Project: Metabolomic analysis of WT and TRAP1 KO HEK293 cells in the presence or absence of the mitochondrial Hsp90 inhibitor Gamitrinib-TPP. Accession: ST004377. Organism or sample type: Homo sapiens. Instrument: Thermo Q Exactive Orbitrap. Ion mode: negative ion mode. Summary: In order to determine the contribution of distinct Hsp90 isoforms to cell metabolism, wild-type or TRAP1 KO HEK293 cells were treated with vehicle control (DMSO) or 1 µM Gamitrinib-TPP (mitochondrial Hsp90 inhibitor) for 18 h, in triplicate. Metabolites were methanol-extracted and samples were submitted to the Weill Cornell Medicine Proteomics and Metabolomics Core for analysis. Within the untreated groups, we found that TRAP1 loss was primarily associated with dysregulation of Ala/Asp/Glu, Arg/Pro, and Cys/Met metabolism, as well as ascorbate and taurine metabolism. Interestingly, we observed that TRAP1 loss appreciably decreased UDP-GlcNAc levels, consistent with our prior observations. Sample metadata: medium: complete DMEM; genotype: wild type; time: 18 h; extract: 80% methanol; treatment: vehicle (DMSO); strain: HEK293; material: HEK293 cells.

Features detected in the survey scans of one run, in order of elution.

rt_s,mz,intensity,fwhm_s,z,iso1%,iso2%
566,381.009,1.1e5,68,-,-,-
566,218.963,4.1e4,30,-,-,-
567,143.992,1.1e5,38,-,-,-
567,141.011,7.1e4,19,-,-,-
567,142.996,5.1e4,22,-,-,-
567,181.079,3.2e4,15,-,-,-
567,323.096,3.1e4,13,-,-,-
568,168.078,8.9e4,13,-,-,-
568,262.955,7.3e4,31,-,-,-
568,529.038,4.0e4,35,-,-,-
568,274.037,3.8e4,17,-,-,-
568,366.034,3.4e4,40,-,-,-
568,227.077,3.3e4,16,-,-,-
568,545.014,3.3e4,29,-,-,-
570,192.034,2.2e5,17,1,9,-
570,157.026,1.4e5,16,-,-,-
570,214.049,1.2e5,17,-,-,-
570,180.088,6.9e4,17,-,-,-
570,344.958,4.5e4,43,-,-,-
570,224.078,2.7e4,24,-,-,-
571,99.006,2.7e5,48,-,-,-
571,235.954,2.7e5,24,-,-,-
571,244.068,2.1e5,15,-,-,-
571,102.056,1.2e5,21,-,-,-
571,135.045,1.1e5,12,-,-,-
571,285.046,7.6e4,16,-,-,-
571,233.978,6.6e4,29,-,-,-
571,209.934,6.3e4,29,-,-,-
571,220.945,4.2e4,28,-,-,-
571,195.906,3.9e4,30,-,-,-
571,233.924,3.2e4,24,-,-,-
571,371.137,3.2e4,9,-,-,-
571,163.061,2.8e4,15,-,-,-
571,184.061,2.7e4,56,-,-,-
572,173.958,3.1e5,31,1,17,-
572,210.932,2.3e5,28,-,-,-
572,232.925,2.2e5,24,-,-,-
572,178.072,8.9e4,19,-,-,-
572,234.976,5.1e4,31,-,-,-
572,216.046,4.1e4,15,-,-,-
572,246.110,3.5e4,11,-,-,-
572,272.883,3.1e4,24,-,-,-
574,254.961,1.4e5,39,-,-,-
574,241.093,1.4e5,17,-,-,-
574,145.062,1.0e5,13,-,-,-
574,286.912,9.2e4,21,1,22,54
574,313.931,6.8e4,17,-,-,-
574,310.902,3.2e4,24,-,-,-
575,154.948,2.4e5,33,-,-,-
575,174.955,2.1e5,33,-,-,-
575,141.012,7.4e4,25,-,-,-
575,292.946,4.9e4,24,-,-,-
575,278.987,4.3e4,43,-,-,-
575,336.964,4.2e4,40,-,-,-
575,336.899,4.1e4,22,-,-,-
575,314.928,3.3e4,27,-,-,-
575,314.982,2.9e4,44,-,-,-
576,194.906,2.3e5,34,-,-,-
576,135.045,1.2e5,5,-,-,-
576,204.971,9.6e4,39,-,-,-
576,142.026,4.3e4,23,-,-,-
576,205.083,3.9e4,11,-,-,-
578,246.981,2.1e5,45,-,-,-
578,447.035,1.0e5,38,1,24,-
578,352.947,2.7e4,12,-,-,-
579,328.985,1.0e5,43,-,-,-
579,286.974,6.7e4,34,-,-,-
579,141.025,3.5e4,7,-,-,-
580,365.032,1.5e5,69,-,-,-
580,152.996,3.5e4,11,-,-,-
580,134.025,3.3e4,112,-,-,-
580,84.009,2.9e4,17,-,-,-
582,206.067,5.6e4,12,-,-,-
582,368.977,4.1e4,42,-,-,-
582,418.968,2.7e4,29,-,-,-
583,116.973,2.6e5,73,-,-,-
583,222.135,1.4e5,27,-,-,-
583,135.045,1.3e5,5,-,-,-
583,410.988,6.9e4,39,-,-,-
583,469.030,6.6e4,40,-,-,-
583,369.121,4.7e4,17,-,-,-
583,89.021,4.3e4,39,-,-,-
583,492.991,3.5e4,29,-,-,-
584,141.023,7.8e4,49,-,-,-
584,485.003,3.6e4,37,-,-,-
584,108.020,3.3e4,20,-,-,-
586,187.098,3.3e5,37,1,10,-
586,141.013,7.2e4,29,-,-,-
586,280.979,3.8e4,36,-,-,-
586,114.936,3.7e4,57,-,-,-
587,181.029,3.3e5,12,-,-,-
587,345.016,1.6e5,39,-,-,-
587,175.073,1.3e5,12,-,-,-
587,198.976,6.4e4,23,-,-,-
587,443.010,3.3e4,17,-,-,-
588,383.115,1.3e5,14,1,18,-
588,360.990,4.9e4,37,-,-,-
588,419.057,4.2e4,17,-,-,-
588,262.063,3.3e4,23,-,-,-
588,140.973,3.1e4,81,-,-,-
590,235.020,4.7e4,20,-,-,-
590,311.169,4.6e4,42,-,-,-
590,232.094,3.7e4,14,-,-,-
590,352.105,3.7e4,47,-,-,-
590,154.995,2.9e4,57,-,-,-
591,215.022,1.7e5,32,-,-,-
591,246.042,1.4e5,14,-,-,-
591,171.028,1.3e5,28,-,-,-
591,403.071,6.0e4,30,-,-,-
591,261.047,5.0e4,20,-,-,-
591,220.887,3.3e4,45,-,-,-
591,196.029,3.0e4,14,-,-,-
591,201.113,2.7e4,8,-,-,-
592,261.059,3.4e5,24,-,-,-
592,153.017,2.1e5,22,-,-,-
592,387.027,2.1e5,42,-,-,-
592,201.038,1.4e5,23,-,-,-
592,224.023,1.0e5,22,-,-,-
592,89.021,9.3e4,22,-,-,-
592,337.055,9.0e4,25,-,-,-
592,252.066,7.8e4,13,-,-,-
592,209.004,6.4e4,40,-,-,-
592,217.019,5.0e4,33,-,-,-
592,449.109,5.0e4,16,-,-,-
592,299.099,3.4e4,22,-,-,-
592,291.008,3.2e4,40,-,-,-
592,113.020,2.9e4,8,-,-,-
592,410.048,2.7e4,6,-,-,-
593,285.083,2.9e5,13,1,12,-
593,263.013,1.8e5,44,-,-,-
593,343.062,8.5e4,17,-,-,-
593,150.049,7.5e4,31,-,-,-
593,328.045,5.2e4,10,-,-,-
593,135.031,5.0e4,8,-,-,-
593,141.005,4.7e4,22,-,-,-
593,215.115,4.6e4,26,-,-,-
593,260.981,4.4e4,19,-,-,-
593,239.023,4.0e4,26,-,-,-
593,133.992,3.4e4,35,-,-,-
593,132.947,3.1e4,13,-,-,-
595,403.083,1.3e5,22,-,-,-
595,320.997,1.2e5,23,-,-,-
595,143.021,1.2e5,130,-,-,-
595,321.068,1.0e5,20,-,-,-
595,178.973,9.8e4,28,-,-,-
595,307.084,8.6e4,19,-,-,-
595,403.000,7.9e4,25,-,-,-
595,205.053,6.2e4,40,-,-,-
595,427.019,5.2e4,36,-,-,-
595,343.050,3.6e4,19,-,-,-
596,321.080,4.2e5,25,-,-,-
596,238.994,1.4e5,24,-,-,-
596,211.040,9.7e4,12,-,-,-
596,118.970,8.7e4,49,-,-,-
596,141.023,7.6e4,33,-,-,-
596,215.047,6.5e4,23,-,-,-
596,119.039,5.9e4,33,-,-,-
596,425.053,4.5e4,18,-,-,-
596,165.031,3.2e4,15,-,-,-
596,182.046,3.0e4,6,-,-,-
596,265.148,2.8e4,35,-,-,-
597,226.065,5.7e4,28,-,-,-
597,115.029,3.8e4,19,-,-,-
597,84.009,3.4e4,9,-,-,-
597,155.021,3.0e4,79,-,-,-
598,181.060,3.3e5,38,-,-,-
598,222.044,2.0e5,14,-,-,-
598,116.929,1.9e5,58,-,-,-
598,179.063,1.7e5,17,-,-,-
598,402.108,1.2e5,11,-,-,-
598,284.030,5.6e4,80,-,-,-
598,179.045,5.0e4,26,-,-,-
598,216.013,4.0e4,86,-,-,-
598,139.999,3.6e4,81,-,-,-
598,179.070,3.5e4,14,-,-,-
598,93.009,3.3e4,9,-,-,-
598,155.009,3.2e4,57,-,-,-
598,103.004,3.1e4,20,-,-,-
598,128.072,2.7e4,25,-,-,-
600,179.048,1.8e5,21,-,-,-
600,179.064,1.7e5,34,-,-,-
600,212.055,1.3e5,11,-,-,-
600,89.027,8.6e4,18,-,-,-
600,258.982,5.6e4,31,-,-,-
600,139.985,5.4e4,16,-,-,-
600,332.024,5.1e4,10,-,-,-
600,243.049,4.5e4,21,-,-,-
600,81.035,4.4e4,22,-,-,-
600,144.041,2.9e4,26,-,-,-
601,215.024,1.6e5,29,-,-,-
601,316.050,9.9e4,12,-,-,-
601,132.038,9.3e4,39,-,-,-
601,178.993,6.5e4,32,-,-,-
601,458.075,6.2e4,8,-,-,-
601,274.040,4.7e4,6,-,-,-
601,325.184,3.7e4,13,-,-,-
601,217.108,2.9e4,19,-,-,-
602,376.072,1.6e5,12,-,-,-
602,349.162,9.7e4,28,-,-,-
602,119.031,6.4e4,52,-,-,-
602,89.002,4.5e4,33,-,-,-
602,398.053,3.9e4,8,-,-,-
602,145.039,3.0e4,17,-,-,-
602,154.995,2.9e4,12,-,-,-
603,294.069,4.3e5,14,-,-,-
603,135.045,1.3e5,17,-,-,-
603,447.120,1.2e5,12,-,-,-
603,250.021,8.2e4,20,-,-,-
603,305.096,7.7e4,12,-,-,-
603,273.121,7.3e4,10,-,-,-
603,408.162,6.8e4,10,-,-,-
603,288.051,6.4e4,13,-,-,-
603,95.976,5.7e4,23,-,-,-
603,283.102,5.6e4,11,-,-,-
603,220.083,5.4e4,8,-,-,-
603,354.077,5.4e4,11,-,-,-
603,145.026,4.6e4,11,-,-,-
603,392.046,4.4e4,8,-,-,-
603,209.067,4.1e4,8,-,-,-
603,370.054,4.0e4,7,-,-,-
604,282.034,1.7e5,26,-,-,-
604,211.084,1.2e5,11,-,-,-
604,234.047,1.2e5,13,-,-,-
604,269.088,1.1e5,35,-,-,-
604,198.050,7.7e4,12,-,-,-
604,179.121,5.2e4,10,-,-,-
604,190.072,5.1e4,10,-,-,-
604,268.068,5.1e4,28,-,-,-
604,203.104,4.7e4,10,-,-,-
604,401.076,4.6e4,24,-,-,-
604,149.024,4.3e4,120,-,-,-
604,341.120,4.2e4,6,-,-,-
604,417.188,3.6e4,20,-,-,-
604,182.064,3.6e4,20,-,-,-
604,291.092,3.1e4,10,-,-,-
604,124.007,2.7e4,10,-,-,-
606,462.097,7.2e4,19,-,-,-
606,458.147,6.3e4,7,-,-,-
606,360.011,6.2e4,17,-,-,-
606,272.074,6.1e4,12,-,-,-
606,381.091,5.1e4,11,-,-,-
606,119.039,4.9e4,21,-,-,-
606,142.026,4.4e4,12,-,-,-
606,414.111,3.5e4,5,-,-,-
607,74.025,3.2e5,7,-,-,-
607,365.117,3.0e5,13,1,18,-
607,132.030,1.8e5,36,-,-,-
607,162.041,1.2e5,13,-,-,-
607,83.014,1.1e5,40,-,-,-
607,190.018,7.6e4,16,-,-,-
607,387.099,5.9e4,11,-,-,-
607,436.081,4.7e4,11,-,-,-
607,104.035,3.1e4,6,-,-,-
607,213.063,3.0e4,8,-,-,-
608,308.099,3.6e5,7,-,-,-
608,342.120,3.0e5,13,1,25,-
608,152.044,1.5e5,18,-,-,-
608,518.169,7.8e4,11,-,-,-
608,567.237,7.1e4,10,-,-,-
608,257.176,5.5e4,131,-,-,-
608,89.047,5.1e4,20,-,-,-
608,445.083,3.3e4,6,-,-,-
609,125.024,3.7e5,38,-,-,-
609,95.014,2.6e5,37,-,-,-
609,463.094,2.3e5,19,1,19,-
609,290.089,2.3e5,14,-,-,-
609,589.219,1.1e5,10,-,-,-
609,304.028,1.0e5,11,-,-,-
609,452.139,7.9e4,11,-,-,-
609,221.025,7.7e4,53,-,-,-
609,341.072,6.2e4,13,-,-,-
609,341.150,4.6e4,7,-,-,-
609,183.103,3.9e4,18,-,-,-
610,436.165,3.5e5,13,1,17,-
610,316.117,3.4e5,14,1,19,-
610,114.028,2.6e5,40,-,-,-
610,361.007,2.4e5,21,1,16,-
610,311.110,2.3e5,12,-,-,-
610,118.046,2.2e5,8,-,-,-
610,299.088,1.5e5,13,-,-,-
610,261.132,1.5e5,14,-,-,-
610,228.039,1.4e5,20,-,-,-
610,546.173,1.4e5,17,-,-,-
610,232.065,1.3e5,35,-,-,-
610,124.004,1.0e5,38,-,-,-
610,222.062,1.0e5,33,-,-,-
610,387.165,9.0e4,11,-,-,-
610,322.083,8.9e4,15,-,-,-
610,242.080,7.9e4,11,-,-,-
610,166.039,6.3e4,12,-,-,-
610,169.087,4.7e4,32,-,-,-
612,315.094,4.6e5,14,1,13,-
612,131.046,4.2e5,11,-,-,-
612,188.021,2.7e5,20,-,-,-
612,144.038,2.3e5,38,-,-,-
612,312.130,1.1e5,14,-,-,-
612,97.030,9.3e4,43,-,-,-
612,392.202,8.7e4,11,-,-,-
612,676.331,5.0e4,5,-,-,-
612,545.253,4.7e4,12,-,-,-
612,273.038,4.4e4,14,-,-,-
613,83.025,4.6e5,11,-,-,-
613,118.046,4.4e5,9,-,-,-
613,112.052,1.8e5,19,-,-,-
613,118.044,9.9e4,18,-,-,-
613,249.121,9.8e4,7,-,-,-
613,118.016,6.8e4,14,-,-,-
613,178.994,6.1e4,20,-,-,-
613,118.060,6.0e4,17,-,-,-
613,577.207,5.9e4,11,-,-,-
613,142.026,5.6e4,11,-,-,-
613,163.050,5.1e4,32,-,-,-
613,179.014,4.5e4,25,-,-,-
613,402.159,3.9e4,6,-,-,-
613,380.190,3.8e4,8,-,-,-
614,92.975,3.9e5,154,-,-,-
614,424.154,2.9e5,12,1,21,-
614,323.079,2.4e5,13,-,-,-
614,91.029,1.2e5,39,-,-,-
614,74.530,1.2e5,15,-,-,-
614,130.057,5.2e4,13,-,-,-
614,390.148,4.7e4,6,-,-,-
614,858.944,3.9e4,12,-,-,-
615,287.052,4.9e5,15,1,11,-
615,306.100,4.8e5,13,1,14,-
615,154.087,1.8e5,36,-,-,-
615,179.050,1.5e5,14,-,-,-
615,305.104,1.4e5,11,-,-,-
615,287.077,1.4e5,12,-,-,-
615,99.045,1.1e5,41,-,-,-
615,358.136,7.1e4,12,-,-,-
615,118.042,6.6e4,12,-,-,-
615,215.092,5.6e4,8,-,-,-
615,435.109,5.5e4,15,-,-,-
615,207.051,4.5e4,28,-,-,-
615,159.103,4.1e4,15,-,-,-
615,369.079,3.9e4,9,-,-,-
616,111.020,4.0e5,150,-,-,-
616,209.054,6.2e4,8,-,-,-
616,293.085,6.2e4,11,-,-,-
616,214.039,6.0e4,16,-,-,-
616,267.072,6.0e4,6,-,-,-
616,185.082,5.2e4,20,-,-,-
616,376.091,5.1e4,13,-,-,-
616,375.154,3.9e4,7,-,-,-
618,307.114,3.6e5,13,1,11,-
618,119.048,2.8e5,15,-,-,-
618,353.106,2.2e5,14,-,-,-
618,179.065,1.8e5,19,-,-,-
618,412.143,1.5e5,9,-,-,-
618,277.033,1.2e5,42,-,-,-
618,297.979,7.8e4,12,-,-,-
618,276.040,7.6e4,21,-,-,-
618,203.029,6.8e4,18,-,-,-
618,260.063,6.0e4,19,-,-,-
618,319.100,5.8e4,12,-,-,-
618,494.146,5.8e4,9,-,-,-
618,460.166,5.6e4,7,-,-,-
618,191.056,5.0e4,29,-,-,-
618,162.077,4.9e4,12,-,-,-
619,268.104,3.3e5,15,-,-,-
619,298.132,2.6e5,15,-,-,-
619,176.010,2.2e5,13,-,-,-
619,170.043,1.6e5,16,-,-,-
619,137.036,1.6e5,26,-,-,-
619,154.055,1.1e5,6,-,-,-
619,202.084,7.6e4,13,-,-,-
619,179.068,5.8e4,17,-,-,-
619,256.237,5.1e4,50,-,-,-
619,117.075,4.0e4,22,-,-,-
619,144.041,3.9e4,15,-,-,-
619,154.012,3.9e4,8,-,-,-
620,118.047,4.0e5,6,-,-,-
620,178.072,2.0e5,15,-,-,-
620,178.007,9.8e4,10,-,-,-
620,186.038,7.8e4,11,-,-,-
620,448.154,5.3e4,6,-,-,-
620,136.052,5.2e4,24,-,-,-
620,159.030,4.6e4,23,-,-,-
620,400.132,4.1e4,7,-,-,-
620,298.031,4.1e4,12,-,-,-
620,389.117,4.0e4,7,-,-,-
620,140.994,4.0e4,14,-,-,-
620,110.072,3.7e4,10,-,-,-
620,380.118,3.3e4,8,-,-,-
621,295.102,4.4e5,11,1,11,-
621,341.094,2.3e5,8,-,-,-
621,155.059,2.1e5,12,-,-,-
621,118.085,1.9e5,17,-,-,-
621,331.114,1.6e5,8,-,-,-
621,191.068,8.0e4,13,-,-,-
621,275.065,7.8e4,8,-,-,-
621,155.071,7.6e4,8,-,-,-
621,294.013,6.6e4,12,-,-,-
621,377.106,6.4e4,6,-,-,-
621,239.040,5.2e4,11,-,-,-
621,238.010,5.1e4,7,-,-,-
621,184.028,5.0e4,12,-,-,-
621,281.073,4.9e4,7,-,-,-
621,155.010,3.7e4,67,-,-,-
